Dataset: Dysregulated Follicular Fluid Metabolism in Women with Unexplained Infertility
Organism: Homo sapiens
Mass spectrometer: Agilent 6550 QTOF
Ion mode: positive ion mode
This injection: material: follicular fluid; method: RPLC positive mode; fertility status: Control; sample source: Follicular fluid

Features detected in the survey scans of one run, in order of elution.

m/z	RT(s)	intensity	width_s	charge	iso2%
403.1698	258	1.4e3	23	-	-
281.1019	263	1.0e4	19	-	-
193.1194	263	6.6e3	64	-	-
271.1125	263	6.5e3	17	-	-
303.1378	263	6.4e3	23	-	-
216.1566	263	5.3e3	19	-	-
316.1726	263	4.7e3	23	-	-
286.1623	263	4.4e3	19	-	-
284.2035	263	4.2e3	31	-	-
283.1016	263	3.9e3	19	-	-
274.1623	263	3.1e3	44	-	-
222.0287	263	2.0e3	23	-	-
263.0869	263	1.8e3	47	-	-
351.1524	263	1.7e3	48	-	-
193.0824	263	1.2e3	31	-	-
209.0771	263	9.8e2	32	-	-
366.7168	263	8.3e2	98	-	-
291.1924	266	1.4e4	19	1	-
360.2389	266	4.4e3	22	-	-
197.0768	266	4.4e3	23	-	-
213.1447	266	4.2e3	15	-	-
147.0447	266	3.3e3	23	-	-
289.1195	266	2.4e3	17	-	-
274.0813	266	2.3e3	15	-	-
300.1779	266	2.3e3	28	-	-
382.0660	266	2.1e3	94	-	-
169.1227	266	2.0e3	33	-	-
163.0360	266	1.8e3	86	-	-
274.1969	266	1.7e3	38	-	-
448.2302	266	1.5e3	51	-	-
180.0192	266	1.5e3	15	-	-
214.1432	266	1.2e3	48	-	-
168.1018	266	1.0e3	40	-	-
341.1897	266	9.7e2	26	-	-
198.1122	266	9.1e2	32	-	-
159.0794	271	1.4e4	20	1	-
257.0549	271	1.3e4	15	1	-
128.1052	271	1.1e4	23	-	-
302.1124	271	9.2e3	15	-	-
287.1440	271	7.0e3	20	-	-
